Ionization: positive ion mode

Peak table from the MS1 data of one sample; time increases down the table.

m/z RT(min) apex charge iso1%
130.966 3.69 5.6e1 - -
147.117 3.69 1.3e1 - -
479.074 3.70 1.7e1 - -
114.972 3.70 1.2e1 - -
147.042 3.70 1.1e1 - -
401.159 3.71 5.9e1 - -
616.257 3.71 2.3e1 1 19
141.960 3.73 3.9e1 - -
112.959 3.74 1.2e1 - -
186.956 3.75 3.6e1 - -
111.980 3.76 1.4e1 - -
743.188 3.77 2.3e1 - -
680.066 3.79 5.3e1 - -
265.154 3.79 5.0e1 - -
1183.253 3.80 4.3e1 - -
1743.441 3.80 3.6e1 - -
675.081 3.80 2.4e1 - -
607.596 3.81 6.6e1 2 115
635.072 3.81 6.4e1 - -
1163.296 3.81 5.9e1 - -
1794.321 3.81 3.2e1 1 109
338.545 3.81 3.1e1 - -
629.138 3.81 2.4e1 - -
1744.421 3.81 2.2e1 - -
676.080 3.81 2.0e1 - -
609.596 3.81 2.0e1 - -
681.066 3.81 6.1e1 - -
583.715 3.81 2.6e1 - -
584.827 3.81 2.5e1 - -
924.617 3.81 2.2e1 - -
423.182 3.81 1.3e1 - -
319.032 3.81 1.1e1 - -
406.160 3.82 6.2e1 - -
406.166 3.83 6.7e1 - -
318.034 3.85 2.3e1 - -
145.936 3.85 1.8e1 - -
408.173 3.86 3.4e1 - -
925.648 3.86 1.3e1 - -
584.862 3.86 1.7e1 - -
318.526 3.86 1.1e1 - -
1145.288 3.88 5.9e1 - -
1183.224 3.88 2.4e1 - -
618.054 3.89 3.6e1 - -
568.151 3.90 6.5e1 - -
411.202 3.92 2.1e1 - -
545.036 3.93 3.4e1 - -
659.141 3.95 2.1e1 - -
625.131 3.96 1.5e1 - -
787.191 3.97 3.4e1 - -
179.062 3.97 1.1e1 - -
100.508 3.97 1.2e1 - -
215.128 3.97 1.2e1 - -
757.198 3.98 2.6e1 - -
758.217 3.98 1.6e1 - -
112.017 3.98 1.2e1 - -
175.142 4.00 4.5e1 - -
186.954 4.00 2.8e1 - -
111.984 4.00 1.9e1 - -
141.957 4.01 3.9e1 - -
596.153 4.01 2.7e1 - -
114.971 4.01 1.5e1 - -
349.129 4.02 1.2e1 - -
128.951 4.03 4.7e1 - -
209.154 4.03 3.0e1 - -
159.961 4.03 1.4e1 - -
652.791 4.04 3.3e1 - -
272.112 4.04 2.1e1 - -
115.966 4.04 1.2e1 - -
664.074 4.06 7.1e1 - -
1748.350 4.06 2.1e1 - -
662.076 4.06 1.3e1 - -
660.071 4.06 1.1e1 - -
1187.198 4.06 1.1e1 - -
664.066 4.07 6.7e1 - -
592.111 4.07 5.5e1 2 59
591.598 4.07 4.2e1 - -
1695.468 4.07 3.9e1 - -
1152.292 4.07 3.9e1 - -
445.103 4.07 3.3e1 - -
565.393 4.07 2.6e1 - -
708.059 4.07 2.2e1 - -
566.509 4.08 3.2e1 - -
728.192 4.08 2.8e1 1 31
565.720 4.08 4.7e1 - -
479.050 4.08 3.2e1 - -
437.990 4.09 7.4e1 - -
434.015 4.09 5.6e1 - -
677.125 4.09 1.9e1 - -
1069.138 4.10 2.1e1 - -
610.259 4.10 1.7e1 - -
595.157 4.11 7.6e1 - -
592.099 4.11 1.9e1 - -
186.953 4.11 1.5e1 - -
582.157 4.11 1.1e1 - -
141.958 4.12 3.4e1 - -
431.095 4.13 5.1e1 - -
151.036 4.13 3.1e1 - -
159.964 4.14 1.0e1 - -
619.071 4.16 5.9e1 - -
1184.210 4.16 2.3e1 - -
603.103 4.16 2.2e1 - -
1129.295 4.17 5.6e1 - -
592.109 4.17 4.4e1 - -
593.126 4.17 3.0e1 - -
331.550 4.17 1.5e1 - -
112.012 4.17 1.0e1 - -
1182.201 4.18 4.4e1 - -
549.134 4.18 1.6e1 - -
159.101 4.19 2.8e1 - -
181.048 4.20 3.4e1 - -
141.960 4.21 4.3e1 - -
111.984 4.21 2.1e1 - -
159.964 4.22 1.0e1 - -
177.054 4.23 1.4e1 - -
476.299 4.24 1.3e1 - -
145.928 4.24 1.3e1 - -
158.002 4.25 1.4e1 - -
115.964 4.26 1.1e1 - -
110.014 4.27 1.3e1 - -
596.660 4.29 2.9e1 - -
597.650 4.30 2.9e1 - -
434.116 4.30 6.2e1 - -
325.041 4.30 2.4e1 - -
435.217 4.31 1.5e1 - -
339.071 4.32 2.3e1 - -
611.150 4.33 2.9e1 - -
785.203 4.35 3.8e1 - -
115.967 4.35 1.5e1 - -
130.967 4.35 5.3e1 - -
535.138 4.35 2.2e1 - -
112.958 4.35 1.4e1 - -
112.017 4.36 1.6e1 - -
114.969 4.36 1.5e1 - -
113.963 4.37 6.0e1 - -
141.955 4.37 3.4e1 - -
112.958 4.37 1.4e1 - -
105.033 4.39 6.4e1 - -
408.006 4.39 2.6e1 - -
566.157 4.40 5.7e1 - -
771.216 4.41 3.5e1 - -
177.058 4.41 1.8e1 - -
801.180 4.42 4.2e1 1 59
1464.282 4.42 3.5e1 1 106
681.107 4.42 3.5e1 - -
724.087 4.42 1.2e1 - -
629.180 4.43 4.4e1 - -
111.986 4.46 1.5e1 - -
155.028 4.47 1.7e1 - -
169.979 4.47 1.6e1 - -
114.969 4.47 1.1e1 - -
113.966 4.49 5.5e1 - -
737.081 4.49 2.0e1 - -
612.171 4.49 1.4e1 - -
736.735 4.50 2.2e1 - -
374.226 4.51 1.8e1 - -
130.965 4.52 5.8e1 - -
705.133 4.52 1.9e1 - -
112.014 4.52 1.5e1 - -
113.964 4.53 5.8e1 - -
777.079 4.53 2.9e1 - -
279.170 4.54 5.8e1 - -
597.174 4.54 2.4e1 - -
114.972 4.54 1.5e1 - -
682.125 4.55 5.7e1 - -
111.984 4.56 1.7e1 - -
115.967 4.56 1.4e1 - -
100.507 4.56 1.2e1 - -
415.105 4.57 1.1e1 - -
186.958 4.58 3.6e1 - -
580.176 4.59 6.6e1 - -
790.207 4.59 4.4e1 - -
154.993 4.59 1.1e1 - -
112.017 4.61 1.4e1 - -
611.154 4.63 2.2e1 - -
342.212 4.63 3.2e1 - -
595.163 4.64 6.7e1 - -
110.018 4.64 1.6e1 - -
363.143 4.64 1.6e1 - -
691.147 4.65 2.1e1 - -
702.141 4.65 2.0e1 - -
311.125 4.66 3.0e1 - -
668.154 4.67 4.4e1 - -
763.089 4.67 3.8e1 - -
609.173 4.67 3.5e1 - -
538.216 4.67 2.8e1 - -
577.153 4.68 3.8e1 - -
169.976 4.68 1.1e1 - -
158.006 4.69 1.5e1 - -
145.925 4.73 1.4e1 - -
451.111 4.74 6.6e1 - -
448.101 4.74 5.1e1 - -
596.161 4.74 1.9e1 - -
112.956 4.77 1.5e1 - -
578.133 4.78 1.4e1 - -
186.955 4.79 3.8e1 - -
112.958 4.79 1.7e1 - -
577.146 4.81 4.5e1 - -
158.006 4.82 1.2e1 - -
207.069 4.83 2.6e1 - -
624.275 4.83 1.7e1 - -
154.992 4.83 1.3e1 - -
428.069 4.85 4.2e1 - -
827.676 4.85 3.0e1 - -
417.170 4.85 1.6e1 - -
856.149 4.85 4.7e1 1 52
799.191 4.85 1.8e1 - -
900.119 4.85 1.5e1 - -
854.123 4.86 7.1e1 - -
147.044 4.86 2.3e1 - -
177.053 4.87 6.3e1 - -
744.209 4.87 3.5e1 - -
813.171 4.87 2.5e1 - -
795.170 4.87 2.1e1 - -
839.142 4.87 1.7e1 - -
177.056 4.88 7.3e1 - -
794.180 4.88 5.9e1 - -
649.069 4.88 2.7e1 - -
775.232 4.89 4.9e1 - -
770.198 4.89 3.4e1 - -
797.664 4.89 2.7e1 - -
414.062 4.89 2.4e1 - -
413.065 4.90 3.3e1 - -
114.972 4.90 1.3e1 - -
347.070 4.91 6.7e1 - -
509.125 4.91 4.2e1 - -
348.082 4.91 1.4e1 - -
677.183 4.92 2.3e1 - -
110.014 4.94 2.6e1 - -
596.179 4.94 2.1e1 - -
595.156 4.95 4.2e1 - -
186.958 4.96 3.9e1 - -
112.012 4.96 2.3e1 - -
567.165 4.96 4.3e1 - -
568.158 4.96 1.5e1 - -
355.117 4.97 3.2e1 - -
845.172 4.97 2.9e1 - -
111.019 4.98 5.0e1 - -
182.187 4.98 4.7e1 - -
100.507 4.98 1.4e1 - -
846.157 4.98 1.4e1 - -
624.270 4.99 2.6e1 - -
273.166 4.99 1.9e1 - -
186.955 5.01 3.9e1 - -
671.190 5.01 3.1e1 - -
534.213 5.04 1.3e1 - -
114.968 5.05 1.4e1 - -
159.971 5.05 1.0e1 - -
115.967 5.06 2.1e1 - -
130.968 5.07 5.6e1 - -
594.280 5.07 2.0e1 - -
157.999 5.07 1.8e1 - -
182.980 5.07 1.6e1 - -
111.984 5.07 2.3e1 - -
110.016 5.08 1.4e1 - -
110.018 5.09 2.1e1 - -
141.961 5.11 4.4e1 1 17
447.181 5.12 4.3e1 - -
186.960 5.12 4.1e1 - -
112.018 5.12 1.7e1 - -
130.966 5.12 6.3e1 - -
742.193 5.12 3.1e1 - -
145.929 5.12 1.8e1 - -
552.241 5.13 3.6e1 - -
184.979 5.13 1.2e1 - -
569.183 5.14 4.8e1 - -
787.202 5.15 5.3e1 - -
128.952 5.17 6.2e1 - -
143.952 5.17 1.2e1 - -
799.173 5.18 3.4e1 - -
785.187 5.23 1.7e1 - -
105.034 5.24 2.2e1 - -
247.980 5.24 1.5e1 - -
113.962 5.25 5.4e1 - -
123.042 5.25 1.5e1 - -
111.983 5.26 2.2e1 - -
829.168 5.28 5.9e1 - -
143.957 5.28 1.2e1 - -
522.241 5.29 2.6e1 - -
1007.241 5.30 5.2e1 - -
525.125 5.30 3.8e1 - -
1531.302 5.30 3.3e1 - -
1530.280 5.30 3.0e1 - -
508.141 5.30 1.1e1 - -
588.079 5.31 7.1e1 1 31
330.072 5.31 1.9e1 - -
956.246 5.32 4.1e1 - -
169.978 5.34 1.5e1 - -
466.126 5.34 1.1e1 - -
846.207 5.34 6.0e1 - -
195.138 5.35 1.6e1 - -
141.960 5.36 4.4e1 - -
815.194 5.36 4.1e1 - -
111.982 5.38 2.0e1 - -
145.931 5.40 1.7e1 - -
130.967 5.41 7.1e1 - -
112.959 5.41 1.4e1 - -
114.973 5.41 1.1e1 - -
520.235 5.42 3.6e1 - -
159.967 5.42 1.2e1 - -
112.019 5.43 2.1e1 - -
684.200 5.43 2.0e1 - -
139.989 5.43 1.6e1 - -
126.959 5.45 1.0e1 - -
158.004 5.46 1.4e1 - -
659.191 5.47 7.4e1 - -
491.114 5.47 2.7e1 - -
392.250 5.48 1.3e1 - -
186.959 5.49 4.3e1 - -
141.954 5.49 3.8e1 - -
100.507 5.49 1.5e1 - -
111.018 5.50 5.2e1 - -
112.960 5.51 1.9e1 - -
772.195 5.52 1.4e1 - -
711.184 5.53 2.9e1 - -
145.934 5.53 1.8e1 - -
285.164 5.53 1.5e1 - -
111.980 5.54 1.4e1 - -
128.954 5.56 5.7e1 - -
115.963 5.56 2.3e1 - -
156.971 5.57 1.0e1 - -
433.226 5.58 1.7e1 - -
154.997 5.60 1.6e1 - -
595.280 5.60 1.5e1 - -
130.007 5.60 1.2e1 - -
159.963 5.60 1.2e1 - -
112.953 5.61 1.8e1 - -
100.507 5.62 1.4e1 - -
491.107 5.64 1.0e1 - -
719.214 5.65 5.3e1 - -
111.983 5.65 2.6e1 - -
112.961 5.66 1.5e1 - -
599.306 5.66 1.5e1 - -
141.958 5.67 4.5e1 - -
186.957 5.68 4.8e1 - -
567.161 5.68 2.0e1 - -
149.952 5.68 1.3e1 - -
236.172 5.68 1.2e1 - -
115.968 5.69 1.4e1 - -
111.019 5.70 5.9e1 - -
741.189 5.71 3.8e1 - -
117.942 5.72 1.6e1 - -
110.016 5.72 2.3e1 - -
515.239 5.72 1.8e1 - -
154.995 5.73 1.4e1 - -
771.207 5.76 6.9e1 - -
115.965 5.78 2.1e1 - -
111.986 5.78 2.1e1 - -
149.950 5.80 1.8e1 - -
145.930 5.81 1.8e1 - -
111.982 5.83 2.4e1 - -
145.938 5.83 1.4e1 - -
141.962 5.83 4.6e1 - -
156.968 5.84 1.4e1 - -
115.962 5.87 1.6e1 - -
112.957 5.88 2.2e1 - -
145.934 5.89 1.9e1 - -
169.974 5.93 1.4e1 - -
689.202 5.93 1.1e1 - -
128.951 5.94 6.4e1 - -
110.019 5.94 1.5e1 - -
156.965 5.96 1.5e1 - -
145.926 5.96 1.4e1 - -
171.992 5.98 1.7e1 - -
184.969 6.00 1.2e1 - -
141.960 6.01 6.7e1 - -
114.971 6.02 1.8e1 - -
154.997 6.02 1.6e1 - -
143.957 6.04 1.7e1 - -
157.999 6.04 1.5e1 - -
149.948 6.05 1.3e1 - -
699.188 6.05 3.2e1 - -
128.954 6.07 5.8e1 - -
775.198 6.07 2.4e1 - -
112.015 6.08 2.8e1 - -
128.951 6.09 6.3e1 - -
659.181 6.09 2.0e1 - -
100.509 6.09 1.2e1 - -
111.979 6.11 2.6e1 - -
149.952 6.11 1.5e1 - -
689.196 6.12 3.6e1 - -
169.977 6.14 1.5e1 - -
154.989 6.14 1.4e1 - -
236.939 6.14 1.0e1 - -
186.957 6.16 5.2e1 - -
112.951 6.17 1.2e1 - -
110.017 6.22 2.4e1 - -
117.959 6.22 1.4e1 - -
478.145 6.22 1.4e1 - -
117.935 6.22 1.3e1 - -
823.332 6.24 2.6e1 1 63
169.977 6.25 1.8e1 - -
115.967 6.26 2.0e1 - -
112.013 6.27 3.1e1 - -
100.510 6.30 2.0e1 - -
241.886 6.31 1.4e1 - -
112.017 6.32 3.0e1 - -
179.140 6.32 2.0e1 - -
158.004 6.35 1.2e1 - -
478.149 6.36 3.1e1 - -
111.982 6.36 2.3e1 - -
